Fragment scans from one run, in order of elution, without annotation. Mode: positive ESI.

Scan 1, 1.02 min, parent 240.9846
162.9744  100
180.9833  44
182.9815  18
178.9435  9
181.0075  8
199.9289  7
156.9611  7
163.9804  7
225.2201  6
167.9360  6
229.8918  6
164.9749  6
180.9486  6
238.9633  6
85.9269  6
227.0458  6
198.9210  6
190.8747  5
223.9465  5
204.9907  5
189.0970  5
199.9498  5

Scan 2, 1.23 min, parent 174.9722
116.0046  100
106.9996  92
97.9953  84
146.0063  72
137.0013  46
156.9643  26
147.0052  12
174.9698  11
117.0036  10
125.0104  9
134.9760  9
158.9615  8
147.0698  8
138.9488  8
132.9603  8
116.0705  7
89.9767  7
99.9910  6
145.9712  6
124.9801  6
125.9640  6
124.0208  6

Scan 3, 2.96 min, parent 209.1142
209.1161  100
130.1229  19
207.1533  13
191.1074  9
134.0599  5
133.0226  5
139.0867  5
147.0837  4
170.0599  4
185.0189  4
166.0658  4
134.9866  4
153.1368  4
113.9540  4
129.0177  4
188.0716  4
192.0646  4
108.8808  4
180.9857  4
125.9838  4
167.0058  4
168.9559  4

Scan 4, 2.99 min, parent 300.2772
300.2787  100
162.9717  20
298.2355  17
285.1190  14
190.0502  13
140.1422  12
223.1109  12
233.1711  10
174.9112  10
220.1021  9
243.1064  9
196.0899  9
232.1722  9
255.0609  9
281.1438  9
106.0826  9
219.0957  9
186.1281  8
231.1107  8
282.1305  8
114.1262  8
160.0745  8

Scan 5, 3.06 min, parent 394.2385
394.2394  100
376.2302  99
377.2339  30
358.2195  23
378.2303  9
344.2044  6
271.1460  5
359.2224  5
360.2161  5
128.0584  4
326.1923  4
154.0781  4
379.2516  4
105.0707  3
392.2093  3
149.0218  3
154.0046  3
239.0300  3
52.9744  3
97.0113  3
392.2770  3
229.1364  2

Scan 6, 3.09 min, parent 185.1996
185.2013  100
127.0917  16
145.1016  15
163.1149  10
144.0515  8
164.9643  7
166.9951  7
117.1306  7
143.9583  7
179.8543  7
141.0597  6
78.9579  6
105.9350  6
128.9352  6
131.0349  6
63.9926  5
93.0707  5
140.9817  5
164.1145  5
127.0401  5
115.1231  5
160.9627  5

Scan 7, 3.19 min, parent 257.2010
257.2018  100
105.0716  20
187.1263  16
189.1585  7
96.0787  7
238.1236  7
198.1382  6
188.1355  6
104.0631  6
255.1181  5
196.0928  5
229.1284  5
186.1116  5
232.1511  5
153.1372  5
198.0850  5
213.1572  5
165.1335  5
229.0983  5
147.0437  5
179.9646  5
183.1152  4

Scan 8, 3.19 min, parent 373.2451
212.2011  100
373.2483  55
156.1382  19
156.1009  19
313.2254  18
213.2063  17
142.1226  9
110.0955  9
371.2198  8
314.2265  8
371.1755  7
143.1241  7
337.2549  7
151.1214  7
125.1007  6
354.2630  6
128.1086  6
237.7614  6
214.2177  6
323.2065  6
155.0838  6
173.1076  6

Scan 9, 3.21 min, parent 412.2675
412.2682  100
410.2427  27
252.1949  23
250.1283  20
392.2231  16
394.2512  8
166.0665  6
251.1305  6
376.2312  6
263.1301  6
262.1291  5
234.1875  4
410.1626  4
375.2211  4
181.0909  4
235.1845  4
117.0695  4
393.2299  4
197.0193  4
253.1948  4
159.0875  4
374.2152  4

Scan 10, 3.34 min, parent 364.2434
364.2454  100
362.1754  24
193.0811  19
205.0863  15
121.0620  15
221.1123  15
362.2313  15
347.1821  14
362.2850  13
234.1808  12
231.1017  11
289.1759  11
326.6862  11
330.2319  10
246.9318  10
117.0769  10
291.6961  10
192.0692  9
141.0622  9
201.1262  9
222.1236  9
257.2330  9

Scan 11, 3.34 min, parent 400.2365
400.2383  100
381.2241  38
397.2663  28
340.2467  26
273.1385  24
398.2181  23
233.1525  17
250.0724  17
95.0862  17
268.2203  17
176.1081  17
212.2031  17
308.2198  16
161.0993  15
319.2216  15
326.1216  15
205.0869  15
173.0576  15
178.9961  15
206.1543  15
357.1324  15
255.0732  14

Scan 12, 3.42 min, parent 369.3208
212.1992  100
369.3229  41
213.2056  21
156.1370  12
354.2595  12
142.1242  9
352.2491  8
197.0499  8
315.2872  6
187.0114  6
98.0731  5
116.0993  5
305.7652  5
125.1007  5
174.1146  5
271.8905  5
128.1101  5
137.1028  5
154.1656  5
338.1423  5
350.1788  5
366.1753  5

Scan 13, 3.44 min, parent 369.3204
212.2019  100
369.3220  57
156.1404  23
213.2047  23
142.1224  13
128.1069  11
354.2645  10
114.0957  7
186.9407  7
237.1971  7
172.1046  6
336.2544  6
332.7475  6
278.2487  6
228.1084  5
189.0502  5
279.1552  5
367.2463  5
95.0845  5
98.0593  5
238.1422  4
215.0789  4

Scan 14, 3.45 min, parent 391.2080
391.2124  100
252.1925  70
213.2067  52
372.1974  46
389.1843  44
121.0667  42
225.0495  38
267.1495  38
157.0581  37
165.0532  35
265.0780  35
159.0322  34
304.1422  34
145.1073  33
239.1353  33
247.1330  32
359.0351  32
130.0893  32
105.0420  31
156.1353  31
179.0338  31
181.2215  31

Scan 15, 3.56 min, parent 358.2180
212.1998  100
156.1347  26
213.2052  21
142.1220  21
340.2485  17
128.1060  16
356.1826  15
129.0516  11
233.1528  11
150.9941  9
335.0311  9
356.2217  9
203.0741  8
114.0900  8
142.0840  8
158.0798  8
217.0981  8
151.0797  8
291.2819  8
125.1006  8
93.0709  8
124.0765  8

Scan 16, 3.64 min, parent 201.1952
201.1954  100
122.0574  12
101.0036  7
105.0702  5
159.0618  5
138.0548  4
100.0796  4
163.0653  4
180.9869  4
143.9981  4
135.1171  4
150.0317  4
151.9564  4
96.9388  4
157.0152  4
131.1160  4
140.9557  4
197.0353  4
199.0913  4
158.9790  3
162.0579  3
121.0400  3

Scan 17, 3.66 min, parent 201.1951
201.1957  100
131.1176  9
122.0570  5
164.0683  5
175.0846  4
158.0050  4
124.0474  4
129.1056  4
47.0348  4
116.0454  4
125.0025  4
181.9934  4
118.0350  4
112.0475  3
174.0564  3
188.9936  3
100.0757  3
181.0495  3
190.0965  3
146.0747  3
150.0610  3
173.0757  3

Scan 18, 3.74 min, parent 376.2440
376.2453  100
355.2659  20
356.2716  17
374.2259  14
174.1089  11
156.1007  11
267.1227  8
368.2262  8
148.9926  7
165.1280  7
215.2103  7
157.1350  7
360.2334  7
110.0988  7
157.1014  7
144.0539  7
234.1776  7
119.0795  6
162.9231  6
189.0484  6
161.0991  6
277.1495  6

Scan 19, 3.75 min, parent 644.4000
376.2442  100
377.2499  23
291.1468  16
378.2431  9
346.2320  6
250.7242  4
293.1628  4
615.2609  4
453.7084  4
311.2002  4
352.6965  4
394.2614  4
568.3197  4
316.0785  4
582.0043  4
226.9519  4
231.0147  4
373.2656  4
596.8141  4
156.0988  4
221.1072  4
353.1713  4

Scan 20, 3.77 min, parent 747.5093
394.2563  100
376.2443  42
392.2390  38
395.2567  23
234.1814  16
747.5139  13
377.2482  11
393.2446  10
324.2552  5
353.2159  5
390.2221  5
378.2201  4
346.2331  4
396.2661  4
377.2811  4
394.1288  4
135.0037  4
391.2576  4
211.0117  3
247.0784  3
144.0994  3
373.1999  3

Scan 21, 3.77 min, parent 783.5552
783.5514  100
354.2640  13
394.2511  12
352.1357  11
376.2453  11
134.9782  10
492.8151  10
408.2393  10
257.1208  9
585.1338  9
395.2637  9
373.1730  9
410.2242  9
433.2181  9
291.1452  8
371.2684  8
388.2164  8
432.2617  8
431.2113  8
421.1817  8
727.3909  8
519.2689  8

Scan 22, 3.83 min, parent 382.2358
382.2399  100
380.2422  16
318.2402  14
319.2444  10
379.2492  9
380.2683  9
327.0281  6
235.9294  6
288.2312  5
350.2282  5
314.0404  5
229.0739  5
201.1357  4
342.0508  4
354.2672  4
219.1260  4
233.1586  4
267.1100  4
305.1978  4
167.0699  4
260.2039  4
343.0344  4

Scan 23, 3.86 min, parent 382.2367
382.2404  100
318.2415  12
380.2740  7
260.2004  5
379.2475  3
380.2438  3
319.2428  3
148.0744  2
288.2273  2
362.1607  2
289.2408  2
333.0343  2
215.1233  2
212.1183  1
152.1410  1
380.1409  1
190.1217  1
202.0290  1
176.1029  1
204.0596  1
270.9265  1
154.0866  1

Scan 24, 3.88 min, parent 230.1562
230.1579  100
98.0581  12
212.2036  9
99.0611  8
110.9823  6
160.0480  6
190.1026  6
154.0669  5
213.1923  5
182.9566  5
145.1026  5
147.0149  5
130.0667  5
106.9375  4
147.0776  4
156.1416  4
213.1313  4
228.2648  4
225.0348  4

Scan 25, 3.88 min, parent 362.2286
362.2325  100
264.2308  44
331.1931  22
328.2307  20
329.2328  12
360.2526  12
234.1806  11
252.1389  10
236.2021  8
301.1406  8
330.2331  8
164.0740  8
149.0247  7
221.1147  7
129.0947  7
105.0384  7
261.0495  7
163.1117  7
165.0523  7
237.2432  7
157.1430  7
319.1464  7

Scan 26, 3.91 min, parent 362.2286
362.2312  100
328.2293  32
264.2330  30
265.2379  15
360.2500  14
105.0367  13
329.2373  11
234.1825  10
236.1990  10
236.2231  9
319.1529  7
165.0516  6
357.7048  6
122.0694  6
296.2537  6
297.2587  6
301.1469  6
344.2374  6
159.1099  6
218.2285  6
131.0876  6
298.1839  5

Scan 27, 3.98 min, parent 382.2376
382.2400  100
318.2397  13
380.2767  4
319.2428  3
260.1978  3
148.0725  2
288.2273  1
276.1921  1
320.2473  1
176.1073  1
261.2065  1

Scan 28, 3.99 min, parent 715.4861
376.2478  100
362.2309  61
377.2460  35
364.2442  13
363.2340  12
376.3291  11
389.2176  10
378.2501  8
427.1589  8
711.8713  8
250.8284  7
537.2053  7
615.9181  7
339.2186  7
504.8177  7
639.3675  7
340.8665  7
377.3917  7
382.2419  7
634.9214  7
234.1784  6
360.2498  6

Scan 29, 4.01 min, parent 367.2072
367.2096  100
169.0459  13
365.2526  8
331.1868  7
212.2040  7
364.2476  7
221.1124  6
363.4487  6
263.1342  5
350.2525  5
122.0362  5
98.0590  5
261.1516  5
135.0501  5
207.1049  5
279.1245  5
365.1908  5
162.0935  4
313.7616  4
347.1232  4
273.1417  4
147.0409  4

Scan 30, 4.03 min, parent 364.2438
364.2451  100
362.2311  42
169.0497  37
234.1802  23
331.1962  16
247.1301  13
101.0597  11
156.1387  11
218.1636  11
350.2079  11
205.1238  11
218.1342  11
206.1313  10
251.1272  10
259.1646  10
163.0731  10
245.1180  10
137.9170  10
146.0676  10
304.2734  10
256.0309  10
257.1148  10

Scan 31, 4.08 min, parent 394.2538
394.2561  100
392.2256  21
376.2447  13
234.1802  6
137.0419  5
377.2491  5
347.1851  4
374.2143  4
336.2193  4
218.0989  3
161.0951  3
378.2815  3
166.0673  3
121.1049  3
209.1254  2
229.1552  2
177.1237  2
212.1932  2
295.1428  2
80.8903  2
305.1177  2
348.9576  2

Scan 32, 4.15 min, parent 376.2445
376.2471  100
234.1834  5
374.2170  4
374.2816  2
355.2684  1
235.1827  1
341.2854  1
358.2465  1
329.1765  1
135.0085  1
234.2325  1
291.1523  1
356.2702  1
330.1776  1
161.0436  1
162.9664  1
106.0724  1
234.0924  1
321.1874  1
137.1305  1
181.0737  1
202.1445  1

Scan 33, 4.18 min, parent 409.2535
409.2558  100
373.2386  17
395.1951  14
308.1635  11
171.1253  11
337.6877  10
364.2484  10
269.0551  10
303.2568  9
255.0889  9
358.1709  9
393.2129  9
143.0904  9
149.0630  8
365.1428  8
280.2261  8
333.2010  8
337.1831  8
179.1744  8
212.2020  8
333.9128  8
405.7031  8

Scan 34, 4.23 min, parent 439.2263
439.2287  100
437.1973  52
363.1506  38
85.0358  15
356.9023  14
214.9210  13
379.3654  13
437.2565  12
299.0565  11
335.2122  11
174.0877  11
318.9330  10
183.0392  10
156.1011  10
212.2015  10
213.0896  10
229.0700  10
247.0846  10
273.0590  10
307.1577  10
147.0456  10
341.1855  9

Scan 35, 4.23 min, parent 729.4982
376.2438  100
377.2449  31
234.1835  16
378.2606  11
165.0504  9
688.7590  6
325.0113  5
420.7977  5
339.2105  4
376.1701  4
530.8571  4
667.3708  4
214.0932  4
234.2198  4
357.1016  4
449.1070  4
646.9627  4
289.0907  4
331.2158  4
375.1555  4
439.2330  4
416.1806  3

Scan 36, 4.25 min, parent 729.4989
376.2468  100
377.2475  19
234.1837  11
378.2570  8

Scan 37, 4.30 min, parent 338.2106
338.2112  100
182.0806  17
181.1618  13
123.1153  11
274.2156  9
336.1840  8
313.1731  7
97.1075  7
107.0879  7
165.0871  7
181.0255  7
182.1573  6
307.1617  6
149.0971  6
261.1163  6
163.1476  6
305.2034  6
129.0943  6
143.0693  6
109.0426  5
109.1050  5
247.0600  5

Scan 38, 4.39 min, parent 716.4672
376.2460  100
377.2472  22
379.1888  20
381.2234  14
380.1838  6
363.2088  6
357.1984  3
374.2327  3
378.2407  3
429.2385  3
657.3833  3
358.2653  3
285.1386  3
380.9842  3
150.9572  2
123.1160  2
212.2019  2
406.7022  2
539.2368  2
156.8732  2
165.0539  2
301.1878  2

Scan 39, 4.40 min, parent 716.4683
376.2462  100
377.2501  27
379.1864  17
381.2262  14
363.2119  12
374.2276  11
437.2019  8
378.2491  7
380.1934  6
165.0565  5
235.1856  4
243.1091  4
374.7816  4
380.2427  4
464.3562  4
234.2204  4
133.0660  3
713.4333  3
256.0723  3
627.4109  3
397.0786  3
681.1136  3

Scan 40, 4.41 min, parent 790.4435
437.1933  100
376.2446  40
438.1949  24
453.1688  16
454.1772  12
377.2440  9
439.2036  6
363.2154  5
577.0648  5
769.3560  5
188.0849  5
378.2502  5
271.1619  5
275.0826  5
167.0261  4
446.2219  4
433.2104  4
391.1361  4
591.7393  4
395.2721  4
408.1727  4
364.2157  4

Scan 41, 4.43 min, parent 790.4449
437.1919  100
376.2449  32
438.1920  17
377.2527  11
453.1627  7
363.2058  5
178.1050  5
378.2505  4
667.7469  4
682.3344  4
418.6778  4
387.2369  4
382.2243  4
408.2206  4
343.7236  4
348.6637  4
359.8264  4
716.9884  4
245.0711  4
449.2298  4
466.2922  3
416.1648  3

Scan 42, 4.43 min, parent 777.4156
437.1924  100
438.2003  22
439.2002  15
363.2304  6
362.2847  5
275.7959  5
361.2474  5
659.8398  5
364.2417  5
657.3422  5
178.0572  4
408.2689  4
388.0872  4
365.3330  4
320.1643  4
340.6678  4
437.0713  4
440.2073  4
449.2045  4
210.0732  4
348.1027  4
358.1823  4

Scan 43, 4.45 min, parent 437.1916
437.1935  100
378.7069  5
216.0782  3
373.1693  3
425.2354  3
435.2543  3
377.1554  3
268.2721  3
347.0933  3
313.2081  3
255.9191  3
223.0527  3
245.0772  3
337.1063  3
127.0715  3
374.2774  3
419.3050  3
359.1826  3
359.2678  3
361.1527  3
424.1525  3
361.1792  2

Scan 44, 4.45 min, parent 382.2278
382.2268  100
379.2636  29
105.0723  21
319.2513  20
104.1054  17
236.1858  17
364.2273  17
275.2276  16
259.1034  16
380.7198  16
279.1010  15
365.1503  15
341.1123  15
380.2119  14
379.8232  14
269.2117  13
305.1799  13
361.1073  12
173.1254  12
380.2552  12
109.1049  12
240.1975  12

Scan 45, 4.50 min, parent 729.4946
376.2450  100
377.2481  23
374.2287  19
379.2095  9
437.1907  9
375.2343  7
378.2646  7
181.1271  6
377.1961  5
380.2184  4
375.2091  4
536.2593  4
694.1292  4
391.2577  4
624.2137  4
367.0964  4
353.1898  3
408.2743  3
336.2299  3
410.2739  3
518.2401  3
708.3011  3

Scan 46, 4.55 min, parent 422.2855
422.2894  100
419.1669  9
250.1259  8
341.2376  8
194.9569  7
111.0239  7
241.1271  7
275.0595  7
307.8563  7
342.8978  7
254.0062  7
174.1090  7
214.9185  7
219.0699  7
420.2630  7
251.2509  6
381.2269  6
165.0872  6
256.1455  6
319.9331  6
145.0806  6
182.1600  6

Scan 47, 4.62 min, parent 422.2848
422.2870  100
376.2508  4
389.1040  2
211.0613  2
107.0505  2
283.0922  2
381.2256  2
180.0496  2
151.0356  2
308.0976  2
331.1478  2
332.0902  2
361.0097  2
374.2127  2
420.1744  2
193.0858  2
226.9582  2
215.1113  2
318.1701  2
349.0285  2
392.1290  2
234.2145  2

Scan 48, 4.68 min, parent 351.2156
212.2012  100
174.1124  91
156.1013  60
138.0913  27
336.2546  25
123.0387  22
209.0965  21
159.1221  21
351.2131  21
142.1255  21
213.2148  20
160.1216  20
286.1174  19
273.1337  19
207.0982  18
275.0362  18
194.9068  17
132.8961  17
272.8949  17
286.1679  16
316.2342  16
153.0502  15

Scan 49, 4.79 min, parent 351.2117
156.1021  100
212.2018  55
174.1105  53
351.2113  46
336.2554  45
128.1069  44
163.1443  34
218.8962  31
249.0914  29
316.1954  28
323.1380  27
172.1031  26
349.2025  26
221.1280  25
349.2551  25
242.1078  25
97.0996  24
113.0844  24
231.0844  24
331.1005  24
93.0650  23
220.0491  22

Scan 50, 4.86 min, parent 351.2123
212.2002  100
156.1029  91
174.1125  64
334.2409  63
349.1999  60
133.0914  50
336.2504  47
335.1148  44
337.9627  42
111.0828  41
209.1458  40
333.2265  40
105.0685  38
310.1518  37
107.0917  37
152.0696  37
273.9354  37
128.1024  36
293.1769  35
328.1847  35
154.0889  32
309.9100  32

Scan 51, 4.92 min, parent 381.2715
379.2660  100
381.2765  89
378.2615  67
183.1123  43
363.2644  27
354.2646  17
156.1032  11
345.1096  10
184.1311  10
379.2066  10
364.2638  10
201.1216  10
355.2716  8
305.1738  7
177.0869  7
297.6790  7
173.0552  7
303.2784  7
363.2123  7
217.1568  6
284.2224  6
139.0832  6

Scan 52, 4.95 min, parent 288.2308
288.2327  100
173.1322  9
117.0697  7
131.0838  7
271.9265  7
175.1502  6
286.3126  6
189.1310  6
173.0997  5
132.0923  5
243.1748  5
276.1504  4
219.0645  4
286.1778  4
97.0625  4
135.0527  4
133.9816  4
181.1357  4
237.0254  4
245.0810  4
115.0508  4
210.0536  4

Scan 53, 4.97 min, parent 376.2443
376.2465  100
234.1824  4
221.1136  2
374.2225  2
356.2750  2
235.1912  1
242.1359  1
202.0287  1
355.2673  1
157.1102  1
318.8911  1
327.0822  1
295.1669  1
99.0273  1
237.1753  1
266.8759  1
272.9709  1
199.0776  1
293.2245  1
324.7323  1
342.2866  1
149.0462  1

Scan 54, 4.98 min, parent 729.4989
376.2464  100
378.2609  50
377.2453  27
379.2645  16
375.2133  7
377.2956  5
234.1828  5
727.3926  5
328.3108  5
422.2592  5
408.1971  5
476.2346  5
351.1027  4
376.3139  4
379.0602  4
180.1163  4
376.1672  4
545.6761  4
631.2310  4
634.9117  4
328.2282  4
376.8998  4

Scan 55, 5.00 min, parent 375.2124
234.1849  100
163.1520  40
375.2140  40
355.2678  32
344.2014  31
275.1752  30
211.9817  29
167.0659  29
132.8389  27
98.0591  25
134.0943  25
182.1578  25
178.0707  24
259.0718  24
207.9701  24
225.1298  24
243.1310  24
282.1857  24
334.6593  24
119.0862  23
329.1659  23
152.0695  23

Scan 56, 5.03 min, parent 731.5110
376.2469  100
378.2604  60
377.2483  35
379.2675  30
379.2036  10
234.1782  9
731.5096  9
235.1861  8
729.3798  7
122.8821  6
265.1618  5
237.1201  5
299.1880  5
376.1247  5
288.1544  5
379.1792  5
380.2798  5
139.1094  5
578.2370  5
195.0988  5
378.1693  4
382.2715  4

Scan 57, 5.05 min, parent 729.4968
376.2467  100
377.2532  40
378.2606  35
234.1809  18
379.2620  15
379.2112  11
422.2943  11
142.0876  9
499.2168  9
374.2202  9
242.1884  9
292.1586  8
328.2292  8
330.2175  8
294.1555  8
395.2683  8
425.2442  7
424.2885  7
526.2916  7
592.0446  7
390.2000  7
479.8157  7

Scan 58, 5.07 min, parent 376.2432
376.2452  100
234.1877  7
355.2712  6
193.0795  5
344.2210  5
358.2232  5
224.0950  4
374.2313  4
143.0932  4
235.1833  4
305.1738  4
333.0378  4
234.7908  4
99.0254  4
166.9956  4
320.2400  4
269.2028  3
277.3092  3
296.0364  3
361.1878  3
207.0643  3
262.0922  3

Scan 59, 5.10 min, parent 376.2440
376.2472  100
221.1135  3
356.2740  2
234.1850  2
359.2247  2
193.0838  1
374.2099  1
373.8593  1
296.8454  1
91.0544  1
331.7826  1
213.2039  1
333.1413  1
144.0663  1
195.1242  1
303.9341  1
161.0567  1
164.2142  1
189.0886  1
244.1723  1
248.1380  1
326.9964  1

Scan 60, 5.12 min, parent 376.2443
376.2470  100
374.2288  5
234.1828  3
355.2686  3
221.1154  2
193.0827  2
173.1416  1
359.2247  1
110.9738  1
235.1263  1
373.1934  1
175.1164  1
209.1430  1
357.2119  1
261.1553  1
240.2752  1
356.6554  1
122.1002  1
152.0672  1
287.1626  1
341.2345  1
144.0877  1

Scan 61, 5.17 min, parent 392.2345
392.2353  100
233.1139  18
345.1665  16
193.0829  14
376.2458  14
334.1999  14
262.1737  12
375.2139  11
245.1152  11
246.1215  11
375.2271  9
377.2491  8
357.2029  8
324.2500  8
390.2610  8
346.1714  7
350.2043  7
234.1768  7
347.1799  6
192.1020  6
252.0876  6
159.0419  5

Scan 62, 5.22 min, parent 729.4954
376.2457  100
377.2501  33
392.2394  23
374.2294  11
378.2578  6
422.2873  5
363.2164  5
234.1845  4
325.9922  4
686.2449  4
373.2021  4
375.2213  4
393.2372  3
262.1787  3
365.1355  3
379.2659  3
518.8344  3
618.2000  3
550.3115  3
217.1447  3
447.8012  3
617.2029  3

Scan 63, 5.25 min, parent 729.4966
376.2460  100
377.2495  31
392.2395  27
378.2559  7
393.2414  7
374.2295  6
375.2304  5
262.1775  5
379.2641  4
234.1799  4
274.0635  4
379.2084  3
192.0195  3
234.1168  3
349.2551  3
175.1479  3
540.9020  3
190.9262  3
393.2882  3
242.9323  3
663.4854  3
720.2969  3

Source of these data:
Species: Cyanobacteria
Instrument: maXis
Preparation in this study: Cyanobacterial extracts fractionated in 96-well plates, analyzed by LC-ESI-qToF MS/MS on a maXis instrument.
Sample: method: LC-ESI-qToF MS/MS, maXis
Study: Cyanobacteria
